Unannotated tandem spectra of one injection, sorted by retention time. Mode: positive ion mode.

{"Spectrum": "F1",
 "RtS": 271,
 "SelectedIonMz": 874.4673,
 "mass_to_charge": [464.2161, 212.1024, 298.1777, 674.3499, 465.2151, 359.1725, 183.1466, 211.1429, 70.0594, 675.3558, 447.1903, 360.1728, 367.1629, 569.3126, 120.0775, 676.3542, 383.2669, 173.1278],
 "I": [999, 528, 316, 303, 255, 243, 181, 148, 144, 122, 100, 99, 89, 69, 64, 59, 58, 56]}

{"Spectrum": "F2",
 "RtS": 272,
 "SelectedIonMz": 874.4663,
 "mass_to_charge": [464.2131, 212.1042, 674.3526, 298.1769, 359.1739, 213.1062, 465.2188, 183.1477, 211.1437, 447.1869, 675.3517, 229.1563, 262.1223, 70.0611, 342.1487, 299.1783, 184.1095, 422.2426],
 "I": [999, 534, 319, 291, 284, 187, 179, 173, 155, 154, 148, 120, 106, 103, 97, 93, 81, 81]}

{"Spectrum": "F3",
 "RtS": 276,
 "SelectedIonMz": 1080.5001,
 "mass_to_charge": [641.3648, 453.2458, 325.1521, 438.2364, 325.1869, 642.3626, 212.1020, 762.4182, 524.2836, 297.1588, 297.1946, 763.4208, 454.2521, 624.3381, 754.4449, 439.2378, 242.1510, 649.3253],
 "I": [999, 558, 488, 444, 415, 376, 358, 285, 272, 209, 162, 152, 152, 136, 125, 110, 106, 95]}

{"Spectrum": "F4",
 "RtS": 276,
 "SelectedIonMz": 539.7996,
 "mass_to_charge": [212.1018, 297.1565, 86.0917, 129.0988, 325.1539, 325.1887, 72.0759, 118.0835, 280.1651, 120.0771, 200.1392, 297.1922, 184.1085, 342.2143, 298.1591, 70.0603, 229.1556, 136.0730],
 "I": [999, 924, 460, 429, 397, 344, 238, 178, 158, 150, 150, 144, 138, 137, 136, 134, 130, 129]}

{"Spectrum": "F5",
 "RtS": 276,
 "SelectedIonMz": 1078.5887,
 "mass_to_charge": [641.3635, 325.1859, 453.2460, 438.2360, 642.3666, 325.1522, 762.4123, 212.1040, 524.2830, 297.1920, 326.1920, 297.1584, 763.4212, 649.3300, 410.2458, 643.3721, 454.2500, 624.3421],
 "I": [999, 460, 399, 347, 284, 270, 266, 251, 204, 193, 130, 128, 121, 103, 92, 84, 80, 80]}

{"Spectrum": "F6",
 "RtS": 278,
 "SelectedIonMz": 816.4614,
 "mass_to_charge": [272.1765, 315.1670, 297.1552, 300.1704, 816.4629, 159.0906, 586.3362, 428.2517, 501.2477, 86.0926, 400.2572, 483.2354, 614.3356, 269.1613, 287.1701, 596.3190, 273.1771, 410.2426],
 "I": [999, 407, 402, 396, 318, 313, 299, 295, 255, 222, 206, 204, 200, 185, 179, 150, 149, 143]}

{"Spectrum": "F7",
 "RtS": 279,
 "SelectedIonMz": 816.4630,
 "mass_to_charge": [272.1766, 297.1564, 315.1679, 159.0903, 300.1715, 501.2478, 428.2522, 483.2365, 86.0922, 816.4612, 287.1719, 614.3314, 400.2574, 273.1786, 596.3214, 586.3369, 410.2408, 255.1497],
 "I": [999, 401, 381, 312, 304, 243, 239, 222, 220, 215, 211, 199, 195, 174, 161, 160, 158, 135]}

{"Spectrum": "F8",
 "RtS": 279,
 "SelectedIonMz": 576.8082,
 "mass_to_charge": [120.0779, 219.1502, 230.0770, 564.3174, 215.1401, 86.0914, 121.0821, 201.1214, 343.1633, 451.2327, 247.1417, 271.1775, 157.1333, 288.2051, 175.1167, 72.0765, 185.1254, 269.1256],
 "I": [999, 365, 186, 151, 125, 123, 109, 101, 80, 73, 66, 62, 59, 57, 55, 52, 49, 48]}

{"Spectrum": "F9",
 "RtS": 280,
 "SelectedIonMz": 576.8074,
 "mass_to_charge": [120.0774, 219.1490, 217.1342, 86.0914, 230.0781, 564.3126, 201.1223, 159.0896, 362.2078, 247.1442, 277.1176, 245.1257, 70.0593, 202.0810, 416.1938, 136.0736, 565.3278, 129.0982],
 "I": [999, 229, 210, 199, 177, 155, 149, 148, 122, 112, 89, 83, 76, 72, 68, 67, 62, 58]}

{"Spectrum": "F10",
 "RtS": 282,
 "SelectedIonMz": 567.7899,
 "mass_to_charge": [223.1080, 86.0919, 251.1021, 146.1164, 70.0597, 136.0724, 120.0774, 287.1329, 398.1681, 215.1365, 370.1752, 72.0770, 270.1084, 380.1498, 213.0869, 399.1664, 224.1046, 102.0512],
 "I": [999, 432, 378, 358, 288, 251, 193, 182, 181, 179, 174, 155, 152, 148, 129, 126, 121, 108]}

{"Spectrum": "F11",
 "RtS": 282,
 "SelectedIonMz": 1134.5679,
 "mass_to_charge": [642.3441, 497.2394, 398.1687, 380.1486, 1134.5703, 643.3486, 251.1029, 989.4537, 990.4630, 287.1329, 890.3883, 493.2261, 891.4067, 469.2405, 644.3509, 625.3198, 755.4316, 381.1501],
 "I": [999, 480, 471, 412, 374, 372, 235, 225, 179, 176, 170, 162, 132, 130, 127, 103, 103, 97]}

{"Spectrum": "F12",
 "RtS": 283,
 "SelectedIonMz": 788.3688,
 "mass_to_charge": [388.0998, 273.0710, 86.0924, 501.1845, 158.0441, 231.0597, 473.1913, 572.2187, 203.0682, 146.1151, 360.1063, 88.0355, 389.1027, 120.0774, 370.0874, 377.1846, 212.1013, 70.0598],
 "I": [999, 578, 487, 428, 403, 362, 288, 213, 183, 156, 147, 141, 125, 119, 119, 108, 91, 89]}

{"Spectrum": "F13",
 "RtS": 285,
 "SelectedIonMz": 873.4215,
 "mass_to_charge": [388.1001, 501.1833, 572.2215, 473.1886, 86.0925, 273.0707, 158.0436, 643.2593, 502.1849, 573.2238, 231.0617, 389.1028, 474.1931, 256.1657, 370.0913, 455.1792, 203.0669, 231.1708],
 "I": [999, 887, 721, 379, 348, 266, 220, 210, 203, 200, 187, 152, 113, 92, 89, 87, 86, 81]}

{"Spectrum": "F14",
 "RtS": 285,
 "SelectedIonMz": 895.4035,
 "mass_to_charge": [895.4029, 796.3312, 508.3144, 738.3727, 623.3435, 388.0999, 502.1943, 572.2225, 739.3638, 409.2505, 120.0774, 229.1187, 683.2388, 797.3359, 501.1806, 509.3125, 229.1620, 86.0917],
 "I": [999, 175, 151, 91, 88, 69, 66, 64, 62, 59, 55, 53, 53, 51, 51, 50, 49, 48]}

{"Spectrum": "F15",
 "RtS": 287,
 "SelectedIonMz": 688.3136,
 "mass_to_charge": [159.0900, 240.0979, 301.1551, 104.0496, 318.1817, 290.1326, 371.1375, 160.0929, 557.2202, 318.1276, 212.1026, 132.0788, 302.1612, 187.0850, 529.2210, 343.1456, 295.1422, 195.0733],
 "I": [999, 416, 351, 330, 208, 202, 175, 106, 90, 88, 86, 81, 73, 63, 60, 54, 52, 51]}

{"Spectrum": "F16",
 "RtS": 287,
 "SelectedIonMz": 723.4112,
 "mass_to_charge": [187.1426, 86.0918, 212.1021, 262.0856, 325.1886, 120.0787, 375.1700, 316.1483, 215.1382, 129.0992, 386.1775, 70.0603, 184.1075, 101.0663, 570.3602, 299.1702, 230.0776, 186.1217],
 "I": [999, 796, 663, 574, 494, 438, 365, 337, 327, 313, 214, 211, 207, 200, 198, 189, 182, 180]}

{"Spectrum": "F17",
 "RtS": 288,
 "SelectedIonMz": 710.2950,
 "mass_to_charge": [710.2924, 597.2115, 598.2170, 411.1317, 599.2084, 159.0921, 86.0922, 129.0994, 263.1365, 365.1315, 412.1342, 70.0610, 201.1195, 185.0905, 187.1411, 229.1187, 169.0887, 205.0974],
 "I": [999, 659, 313, 234, 138, 111, 95, 80, 73, 70, 64, 61, 56, 55, 50, 50, 48, 46]}

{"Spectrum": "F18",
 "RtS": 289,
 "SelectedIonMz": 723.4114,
 "mass_to_charge": [86.0923, 212.1007, 262.0864, 375.1691, 316.1529, 229.1545, 187.1438, 325.1864, 311.1745, 203.0656, 120.0762, 523.3235, 570.3652, 129.0996, 644.2637, 184.1058, 167.0802, 101.0648],
 "I": [999, 633, 514, 399, 395, 351, 291, 265, 227, 212, 212, 207, 190, 187, 174, 166, 164, 153]}

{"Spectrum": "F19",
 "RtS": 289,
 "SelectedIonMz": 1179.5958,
 "mass_to_charge": [1179.5979, 880.4090, 949.4338, 967.4398, 1048.4994, 881.4113, 802.3975, 655.3330, 749.3173, 356.1470, 950.4409, 1049.5021, 525.2753, 526.2880, 803.3951, 424.1527, 503.2128, 968.4462],
 "I": [999, 624, 436, 408, 393, 303, 297, 273, 269, 224, 212, 199, 186, 186, 173, 169, 161, 150]}

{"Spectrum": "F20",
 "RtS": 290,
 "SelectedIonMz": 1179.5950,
 "mass_to_charge": [1179.5946, 880.4078, 949.4267, 967.4464, 881.4105, 1048.4969, 356.1467, 503.2139, 655.3321, 526.2888, 802.3994, 650.2498, 443.1803, 836.3442, 749.3157, 525.2741, 590.2439, 803.3994],
 "I": [999, 768, 465, 382, 353, 340, 331, 273, 266, 243, 239, 235, 201, 200, 183, 173, 165, 165]}

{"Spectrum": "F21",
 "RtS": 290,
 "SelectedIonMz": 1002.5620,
 "mass_to_charge": [373.1874, 159.0902, 782.4173, 315.1668, 669.3356, 486.2710, 428.2524, 272.1754, 687.3435, 517.3033, 600.3138, 374.1913, 297.1550, 187.1069, 670.3384, 630.3831, 688.3474, 783.4207],
 "I": [999, 897, 394, 329, 318, 306, 257, 230, 202, 195, 191, 183, 180, 170, 160, 157, 149, 138]}

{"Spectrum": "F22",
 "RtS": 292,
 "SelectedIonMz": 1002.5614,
 "mass_to_charge": [159.0898, 373.1872, 486.2744, 669.3348, 297.1568, 315.1680, 428.2554, 782.4162, 272.1750, 374.1938, 300.1736, 687.3538, 400.2517, 187.1081, 483.2430, 410.2433, 543.2944, 600.3154],
 "I": [999, 937, 353, 302, 277, 234, 225, 190, 188, 167, 154, 150, 149, 145, 143, 130, 126, 124]}

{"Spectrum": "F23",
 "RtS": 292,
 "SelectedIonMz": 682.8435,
 "mass_to_charge": [263.1383, 264.1409, 70.0597, 86.0910, 427.2141, 173.1288, 541.2709, 284.1603, 201.1223, 302.1750, 542.2682, 431.1988, 449.2117, 636.3212, 229.1521, 171.1090, 524.2393, 129.0992],
 "I": [999, 308, 299, 256, 146, 135, 120, 113, 112, 105, 105, 104, 90, 90, 84, 76, 76, 74]}

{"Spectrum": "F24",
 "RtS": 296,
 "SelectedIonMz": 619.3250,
 "mass_to_charge": [302.1521, 70.0589, 86.0919, 540.0084, 120.0777, 303.1538, 188.0700, 129.1004, 475.9958, 228.1352, 121.0825, 558.0132, 477.9934, 285.1587, 277.1575, 159.0826, 111.0712, 393.9711],
 "I": [999, 252, 207, 178, 152, 141, 108, 104, 94, 89, 74, 74, 71, 69, 68, 67, 64, 61]}

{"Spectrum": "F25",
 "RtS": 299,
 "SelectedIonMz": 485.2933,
 "mass_to_charge": [120.0775, 86.0924, 169.0951, 169.1319, 141.0997, 197.1278, 316.1653, 199.1805, 70.0599, 152.0680, 431.1907, 191.1163, 365.2223, 227.1745, 173.0916, 215.1004, 72.0761, 170.1337],
 "I": [999, 750, 750, 562, 553, 429, 412, 365, 308, 199, 135, 133, 121, 119, 111, 107, 102, 100]}

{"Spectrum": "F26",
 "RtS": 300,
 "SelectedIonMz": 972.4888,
 "mass_to_charge": [572.2237, 501.1844, 388.1005, 643.2607, 547.2878, 573.2228, 473.1925, 86.0913, 231.0601, 756.3434, 502.1866, 273.0727, 548.2978, 256.1666, 644.2588, 185.1241, 389.1057, 316.1682],
 "I": [999, 716, 616, 554, 291, 273, 234, 184, 169, 150, 141, 132, 117, 115, 85, 76, 74, 72]}

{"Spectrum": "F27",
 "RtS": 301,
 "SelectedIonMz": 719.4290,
 "mass_to_charge": [246.0898, 359.1776, 212.1008, 325.1905, 86.0932, 570.3623, 104.0478, 228.1357, 201.0686, 129.0987, 247.0966, 229.0628, 199.1799, 314.1570, 341.2221, 327.2059, 280.1667, 227.1738],
 "I": [999, 523, 311, 301, 291, 242, 220, 206, 192, 152, 148, 133, 131, 123, 120, 118, 110, 103]}

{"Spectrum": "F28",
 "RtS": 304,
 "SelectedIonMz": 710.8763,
 "mass_to_charge": [86.0919, 129.1004, 229.1182, 186.1224, 342.2037, 228.1324, 201.1215, 625.4057, 517.3354, 299.2102, 343.2072, 398.2426, 656.3436, 84.0755, 313.2243, 242.1922, 171.1117, 404.2533],
 "I": [999, 772, 555, 400, 379, 282, 225, 191, 188, 180, 162, 141, 137, 132, 132, 121, 116, 113]}

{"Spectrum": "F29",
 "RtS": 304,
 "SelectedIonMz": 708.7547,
 "mass_to_charge": [86.0924, 129.0994, 229.1183, 186.1236, 201.1205, 228.1325, 342.2025, 341.2189, 120.0751, 285.1567, 87.0954, 143.1134, 398.2831, 242.1836, 313.2207, 285.1924, 404.2503, 244.0951],
 "I": [999, 722, 351, 345, 325, 304, 235, 146, 138, 134, 132, 111, 105, 97, 94, 92, 90, 88]}

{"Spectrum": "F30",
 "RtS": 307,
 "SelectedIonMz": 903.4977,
 "mass_to_charge": [342.2039, 213.1591, 185.1649, 441.2689, 243.1330, 609.3320, 489.2668, 86.0920, 588.3376, 201.1243, 343.2053, 72.0769, 229.1193, 376.1860, 214.1662, 219.1525, 183.1105, 413.2721],
 "I": [999, 590, 338, 229, 185, 159, 136, 134, 129, 121, 109, 79, 74, 74, 72, 71, 71, 62]}

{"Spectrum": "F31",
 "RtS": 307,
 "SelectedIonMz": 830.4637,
 "mass_to_charge": [279.1336, 243.1352, 356.2190, 225.1230, 169.1300, 86.0935, 197.1290, 453.2705, 357.2182, 280.1388, 328.2234, 129.0988, 454.2717, 329.2292, 226.1195, 159.0898, 296.1616, 195.1165],
 "I": [999, 370, 367, 260, 194, 186, 162, 160, 153, 132, 111, 97, 90, 87, 73, 69, 68, 60]}

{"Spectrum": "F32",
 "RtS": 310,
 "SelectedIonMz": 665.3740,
 "mass_to_charge": [173.1284, 86.0917, 136.0744, 169.0974, 201.1218, 428.2881, 147.1089, 130.0835, 120.0771, 260.1978, 174.1299, 429.2897, 141.1030, 472.2543, 129.0991, 229.1196, 331.2432, 233.1287],
 "I": [999, 478, 241, 209, 156, 154, 149, 130, 114, 88, 78, 73, 60, 56, 55, 53, 52, 50]}

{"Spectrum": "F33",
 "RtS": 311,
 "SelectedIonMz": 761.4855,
 "mass_to_charge": [187.1442, 215.1379, 226.1537, 382.2479, 283.1752, 270.1476, 369.2174, 482.3060, 456.2482, 272.1615, 171.1117, 157.0947, 302.1706, 185.0940, 341.2220, 181.0965, 188.1443, 129.0996],
 "I": [999, 413, 151, 147, 146, 140, 131, 119, 115, 106, 102, 100, 98, 97, 96, 91, 90, 89]}

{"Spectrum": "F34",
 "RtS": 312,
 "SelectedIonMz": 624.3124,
 "mass_to_charge": [622.0300, 247.1119, 86.0925, 110.0694, 70.0592, 213.1604, 120.0774, 540.0063, 187.1469, 185.1632, 414.1847, 529.2144, 129.0985, 501.2070, 558.0196, 267.1157, 257.1405, 285.1397],
 "I": [999, 353, 222, 208, 137, 133, 119, 108, 103, 101, 86, 81, 75, 71, 71, 61, 59, 52]}

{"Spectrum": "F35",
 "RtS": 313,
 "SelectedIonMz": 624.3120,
 "mass_to_charge": [622.0273, 110.0673, 86.0919, 70.0598, 247.1123, 185.1626, 187.1442, 540.0142, 120.0741, 558.0098, 267.1134, 529.2018, 414.1797, 477.9871, 127.0825, 123.0366, 475.9950, 215.1381],
 "I": [999, 321, 280, 226, 203, 196, 127, 117, 115, 111, 95, 91, 73, 72, 71, 68, 68, 66]}

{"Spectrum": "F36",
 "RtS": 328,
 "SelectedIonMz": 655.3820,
 "mass_to_charge": [246.0909, 359.1760, 212.1026, 325.1881, 442.2678, 86.0922, 360.1797, 280.1650, 104.0506, 228.1337, 167.0782, 70.0605, 218.0954, 229.0629, 472.2594, 379.2358, 201.0721, 185.0891],
 "I": [999, 698, 468, 278, 248, 238, 226, 214, 189, 176, 175, 161, 141, 139, 135, 131, 127, 110]}

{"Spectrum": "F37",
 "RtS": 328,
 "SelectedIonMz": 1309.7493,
 "mass_to_charge": [739.4374, 740.4435, 442.2692, 571.3265, 868.4885, 472.2654, 1309.7596, 741.4333, 572.3406, 869.5016, 622.3561, 838.5206, 850.4900, 444.2716, 555.3898, 359.1797, 440.2814, 572.2863],
 "I": [999, 349, 266, 242, 233, 177, 151, 123, 120, 118, 116, 82, 71, 59, 53, 52, 52, 51]}

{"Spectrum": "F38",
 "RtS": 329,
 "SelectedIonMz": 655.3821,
 "mass_to_charge": [246.0903, 359.1768, 212.1025, 86.0915, 325.1897, 167.0795, 442.2713, 280.1673, 247.0916, 104.0492, 185.0905, 200.1373, 184.1058, 70.0596, 229.0632, 314.1580, 228.1339, 201.0654],
 "I": [999, 572, 459, 369, 258, 225, 218, 212, 172, 166, 122, 120, 116, 113, 111, 101, 99, 98]}

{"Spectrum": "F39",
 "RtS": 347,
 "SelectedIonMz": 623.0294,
 "mass_to_charge": [540.0054, 477.9854, 455.9896, 558.0320, 309.1375, 279.1213],
 "I": [999, 571, 384, 384, 374, 295]}

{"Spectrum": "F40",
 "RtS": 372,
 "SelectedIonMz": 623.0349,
 "mass_to_charge": [623.0284, 540.0065, 558.0167, 541.0057],
 "I": [999, 870, 623, 299]}

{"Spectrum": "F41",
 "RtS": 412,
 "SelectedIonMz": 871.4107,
 "mass_to_charge": [437.1948, 453.1714, 438.1956, 454.1711, 137.0540, 123.0375, 439.2085, 455.1733, 197.0813, 181.0796, 457.2147, 455.2219, 107.0436, 221.1211],
 "I": [999, 370, 254, 158, 128, 98, 78, 78, 55, 53, 49, 44, 42, 39]}

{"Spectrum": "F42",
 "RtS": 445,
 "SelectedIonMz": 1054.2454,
 "mass_to_charge": [358.1733, 341.1465, 202.0830, 261.1191, 471.2546, 259.1016, 244.1062, 212.1033, 110.0683, 147.0727, 359.1740, 344.1965, 312.1542, 890.4098, 86.0950, 276.1354, 130.0460, 340.1703],
 "I": [999, 240, 225, 154, 150, 129, 118, 105, 98, 88, 84, 71, 68, 56, 54, 53, 52, 51]}

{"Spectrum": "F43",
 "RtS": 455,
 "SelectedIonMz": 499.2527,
 "mass_to_charge": [184.0721, 185.0755, 124.9957, 86.0891, 181.0839, 137.0540, 237.1089],
 "I": [999, 135, 106, 43, 39, 38, 34]}

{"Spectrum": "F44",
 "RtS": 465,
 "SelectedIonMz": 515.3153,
 "mass_to_charge": [459.2493, 104.1034, 313.2748, 146.9790, 460.2569, 86.0925, 314.2783, 184.0707, 139.0755, 105.1068, 181.0819, 415.2102, 478.3235, 123.0391],
 "I": [999, 609, 346, 226, 138, 103, 73, 46, 38, 37, 37, 37, 35, 33]}

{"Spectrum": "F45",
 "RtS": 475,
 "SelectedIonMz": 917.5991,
 "mass_to_charge": [482.3641, 789.9900, 339.2903, 104.1031, 482.2570, 483.3662, 677.9757, 438.3063, 445.2654, 184.0717, 207.1067, 251.1211, 340.2988, 423.2086, 544.3459],
 "I": [999, 484, 368, 263, 242, 216, 214, 183, 151, 142, 130, 126, 126, 124, 114]}

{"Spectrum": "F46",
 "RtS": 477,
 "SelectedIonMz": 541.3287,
 "mass_to_charge": [485.2670, 339.2935, 104.1033, 146.9794, 123.0394, 137.0560, 486.2703, 237.1119, 221.1099, 136.0355, 179.0685, 165.0491, 121.0989],
 "I": [999, 260, 239, 195, 191, 106, 99, 83, 76, 64, 60, 54, 51]}

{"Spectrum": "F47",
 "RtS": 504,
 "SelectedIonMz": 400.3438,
 "mass_to_charge": [85.0238, 400.3440, 144.0998, 341.2702, 239.2377, 86.0290, 129.0801],
 "I": [999, 505, 113, 94, 89, 42, 37]}

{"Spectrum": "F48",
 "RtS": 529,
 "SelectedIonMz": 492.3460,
 "mass_to_charge": [320.3319, 321.3338, 338.3441, 492.3481, 155.0106, 418.3109, 81.0663, 123.0368, 97.0619, 205.0786, 95.0798, 84.0732, 281.1425, 155.1032],
 "I": [999, 213, 200, 107, 85, 84, 72, 54, 49, 41, 37, 36, 35, 34]}

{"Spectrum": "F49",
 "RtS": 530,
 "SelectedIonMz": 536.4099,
 "mass_to_charge": [104.1029, 184.0721, 536.4124, 124.9969, 105.1067, 123.0375, 86.0911, 166.0570, 293.1368, 221.1169, 181.0811, 171.0295, 237.1034, 265.1021, 475.3400],
 "I": [999, 554, 400, 153, 116, 104, 82, 66, 54, 50, 46, 43, 40, 38, 37]}

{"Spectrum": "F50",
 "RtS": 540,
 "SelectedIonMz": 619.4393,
 "mass_to_charge": [619.4407, 540.0136, 123.0390, 195.0988, 361.2738, 123.1175, 477.9939, 209.0773, 181.0844],
 "I": [999, 52, 37, 29, 27, 25, 24, 23, 22]}

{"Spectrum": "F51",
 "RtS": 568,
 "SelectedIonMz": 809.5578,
 "mass_to_charge": [184.0723, 809.5629, 185.0760, 123.0374, 209.0821, 137.0549, 181.0830, 197.0702, 321.1686, 207.9968],
 "I": [999, 233, 120, 101, 74, 72, 59, 59, 52, 48]}

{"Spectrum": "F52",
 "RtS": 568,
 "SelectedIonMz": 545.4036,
 "mass_to_charge": [545.4033, 123.0395, 181.0828, 223.1000, 457.3224],
 "I": [999, 91, 56, 36, 30]}

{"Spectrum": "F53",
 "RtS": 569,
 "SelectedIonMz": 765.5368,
 "mass_to_charge": [184.0720, 765.5349, 185.0736, 123.0387, 197.0791, 211.0964, 379.1881, 124.9941, 184.0353],
 "I": [999, 666, 86, 81, 65, 53, 48, 43, 39]}

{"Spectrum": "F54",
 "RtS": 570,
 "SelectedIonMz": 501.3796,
 "mass_to_charge": [501.3782, 123.0777, 237.1100, 99.0408, 195.0992, 167.1120, 181.0807],
 "I": [999, 28, 25, 25, 25, 24, 24]}

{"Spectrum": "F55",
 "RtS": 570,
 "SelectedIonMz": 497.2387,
 "mass_to_charge": [123.0391, 137.0553, 195.0973, 255.1252, 251.1237, 179.0685, 307.1498, 133.0833, 197.0784, 83.0811, 279.1217, 181.0828, 237.1137],
 "I": [999, 873, 733, 559, 513, 466, 466, 440, 440, 426, 426, 380, 380]}

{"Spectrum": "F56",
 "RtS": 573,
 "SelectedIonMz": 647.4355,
 "mass_to_charge": [343.1945, 344.2035, 361.2084, 123.0385, 137.0539, 211.1364, 197.0793, 209.0769, 362.2119, 255.1162, 121.0603, 345.1984, 137.0944, 311.1450, 323.1492, 193.0797, 647.4286, 253.1318],
 "I": [999, 179, 143, 96, 53, 46, 43, 43, 43, 42, 39, 38, 36, 35, 35, 34, 33, 30]}

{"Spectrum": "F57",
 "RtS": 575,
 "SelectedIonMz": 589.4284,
 "mass_to_charge": [589.4285, 123.0379, 137.0536, 279.1212, 193.0805, 209.0816, 161.0935, 197.0758, 255.1211, 251.1250, 265.1105, 269.1354, 305.1314],
 "I": [999, 154, 87, 85, 58, 56, 52, 49, 49, 46, 46, 45, 45]}

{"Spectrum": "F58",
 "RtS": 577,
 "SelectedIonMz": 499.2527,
 "mass_to_charge": [123.0377, 237.1090, 309.1709, 137.0560, 181.0829, 179.0641, 207.0993, 177.0863, 271.1211, 193.0838, 409.1813, 497.2350, 251.1295, 163.1099, 497.2814, 85.0635, 196.0697, 183.0727],
 "I": [999, 623, 584, 545, 415, 407, 398, 342, 337, 324, 311, 298, 294, 290, 285, 268, 268, 255]}

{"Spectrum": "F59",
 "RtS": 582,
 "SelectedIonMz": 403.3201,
 "mass_to_charge": [403.3194, 123.0787, 211.0883, 123.0359],
 "I": [999, 97, 55, 52]}

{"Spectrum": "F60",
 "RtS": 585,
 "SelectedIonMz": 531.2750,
 "mass_to_charge": [119.0824, 133.0621, 120.0845, 123.0394, 123.0775, 197.0878, 279.1191, 263.1247, 529.3945, 193.0812, 135.0742],
 "I": [999, 118, 104, 69, 59, 58, 52, 50, 45, 40, 34]}

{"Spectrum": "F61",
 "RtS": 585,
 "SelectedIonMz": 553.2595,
 "mass_to_charge": [553.2572, 123.0379, 181.0818, 237.1099, 193.0854, 309.1328, 267.1208, 309.1679, 295.1208, 419.1888, 265.1026, 195.0966, 279.1208, 183.0628, 253.1034, 123.0784, 97.0605, 263.1252],
 "I": [999, 185, 127, 116, 91, 91, 82, 80, 72, 72, 70, 67, 65, 62, 62, 61, 60, 59]}

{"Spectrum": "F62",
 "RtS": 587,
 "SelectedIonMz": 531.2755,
 "mass_to_charge": [119.0823, 181.0840, 133.0628, 135.0796, 263.1295, 123.0393, 197.0782, 255.1204, 109.0991, 529.3920, 529.3353, 247.1368],
 "I": [999, 148, 133, 133, 124, 120, 88, 85, 80, 79, 73, 52]}

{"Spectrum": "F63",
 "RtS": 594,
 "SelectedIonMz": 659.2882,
 "mass_to_charge": [659.2896, 181.0823, 137.0537, 123.0406, 251.1276, 582.2504, 583.2462, 343.1703, 209.0792, 179.1048, 193.0831, 639.3181, 336.2241, 393.0836, 345.1567, 183.0635],
 "I": [999, 45, 44, 40, 39, 37, 30, 28, 27, 27, 25, 25, 24, 24, 24, 23]}

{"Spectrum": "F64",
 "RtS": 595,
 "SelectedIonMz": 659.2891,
 "mass_to_charge": [659.2874, 329.1617, 583.2514, 123.0388, 137.0580, 195.0988, 147.1144, 181.0806, 582.2470, 255.1121, 191.0654, 197.0815, 297.1706, 193.0849, 309.1680, 359.1722, 638.3047, 335.1613],
 "I": [999, 31, 31, 24, 24, 24, 23, 23, 23, 21, 20, 19, 19, 19, 18, 17, 17, 16]}

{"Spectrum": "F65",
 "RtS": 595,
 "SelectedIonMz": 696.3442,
 "mass_to_charge": [659.2878, 581.2448, 660.2930, 637.3029, 393.0879, 525.1805, 582.2463, 692.5042, 123.0396, 181.0816, 638.3130, 661.3042, 693.4978, 209.0764, 337.0224, 184.0725, 295.1147, 337.1669],
 "I": [999, 582, 195, 187, 147, 129, 116, 116, 91, 82, 80, 77, 74, 70, 69, 65, 60, 49]}

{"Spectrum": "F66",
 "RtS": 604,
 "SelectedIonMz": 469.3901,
 "mass_to_charge": [85.0229, 291.2350, 123.0386, 163.1442, 415.3559, 111.0771, 179.0674, 149.1292, 111.1152, 181.0818, 193.0806, 203.1822, 109.1031, 183.0634, 223.0940, 179.1048, 273.2238, 417.3654],
 "I": [999, 999, 956, 592, 587, 529, 524, 470, 422, 412, 407, 369, 354, 344, 340, 330, 296, 296]}

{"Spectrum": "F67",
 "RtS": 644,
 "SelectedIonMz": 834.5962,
 "mass_to_charge": [184.0726, 236.2378, 264.2701, 492.4794, 282.2824, 254.2480, 123.0392, 474.4632, 185.0770, 475.4745, 146.9825, 252.2685, 237.2472, 265.2752, 224.2355, 493.4893, 816.5850],
 "I": [999, 469, 320, 160, 74, 70, 59, 54, 50, 42, 41, 40, 39, 35, 34, 32, 31]}

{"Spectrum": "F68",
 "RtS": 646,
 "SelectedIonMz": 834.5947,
 "mass_to_charge": [184.0725, 236.2385, 264.2684, 492.4821, 265.2720, 493.4814, 254.2473, 185.0759, 237.2384, 123.0389, 282.2788, 252.2677, 474.4656],
 "I": [999, 509, 369, 164, 110, 93, 93, 70, 59, 52, 50, 44, 36]}

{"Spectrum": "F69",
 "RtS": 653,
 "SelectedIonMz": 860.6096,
 "mass_to_charge": [262.2534, 184.0726, 518.4911, 263.2562, 250.2527, 280.2649, 519.5007, 500.4874, 185.0756, 281.2674, 488.4823, 264.2661, 305.9749, 197.0779, 255.1166, 123.0367, 137.0535, 253.1031],
 "I": [999, 675, 246, 147, 120, 110, 81, 57, 56, 48, 47, 44, 41, 41, 39, 39, 38, 35]}

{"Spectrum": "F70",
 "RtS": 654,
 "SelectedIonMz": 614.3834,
 "mass_to_charge": [264.2704, 138.0525, 168.0629, 123.0387, 265.2709, 181.0827, 126.0528, 186.0770, 252.2689, 139.0581, 255.1257, 109.0982, 204.0856, 313.1595, 183.0620, 520.5057, 144.0648, 282.2864],
 "I": [999, 650, 250, 238, 186, 165, 147, 106, 97, 87, 85, 84, 80, 79, 78, 76, 73, 73]}

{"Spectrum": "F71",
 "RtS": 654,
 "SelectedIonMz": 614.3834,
 "mass_to_charge": [264.2695, 138.0533, 265.2739, 123.0388, 168.0637, 126.0515, 252.2695, 282.2791, 139.0564, 181.0793, 137.0559, 186.0742, 204.0861, 313.1624, 195.0964, 193.0810, 179.0654, 295.1534],
 "I": [999, 996, 334, 237, 189, 160, 151, 145, 135, 125, 121, 121, 110, 109, 100, 99, 96, 91]}

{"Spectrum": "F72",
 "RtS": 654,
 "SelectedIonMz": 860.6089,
 "mass_to_charge": [184.0720, 262.2530, 263.2576, 518.4980, 280.2655, 250.2556, 500.4807, 137.0539, 519.5001, 185.0733, 264.2656, 295.1544, 256.2617, 123.0362, 501.4873, 237.1119, 121.0612, 193.0813],
 "I": [999, 813, 222, 198, 119, 106, 100, 77, 77, 70, 67, 67, 67, 62, 59, 53, 48, 47]}

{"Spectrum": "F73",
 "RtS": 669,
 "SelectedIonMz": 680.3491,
 "mass_to_charge": [643.2943, 644.2967, 509.1875, 279.1147, 223.0518, 510.1891, 565.2489, 335.1777, 453.1246, 271.2075, 621.3087],
 "I": [999, 247, 204, 103, 82, 74, 66, 62, 61, 50, 38]}

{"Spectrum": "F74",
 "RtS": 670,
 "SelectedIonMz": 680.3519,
 "mass_to_charge": [643.2937, 184.0722, 123.0391, 279.1186, 193.0816, 644.2938, 509.1850, 323.1447, 137.0556, 185.0779, 223.0939, 565.2479, 209.0785, 365.1683, 181.0827, 271.1114, 179.0650, 295.1462],
 "I": [999, 385, 263, 221, 206, 185, 141, 137, 136, 132, 127, 103, 94, 83, 82, 77, 76, 74]}

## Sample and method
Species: Homo sapiens
MS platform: maXis
Sample: clinical group: cystic fibrosis; material: sputum; extract: ethyl acetate and methanol; method: Bruker maXis Impact II, C18 reversed-phase LC-MS/MS
Title: Longitudinal CF Sputum Samples
Repository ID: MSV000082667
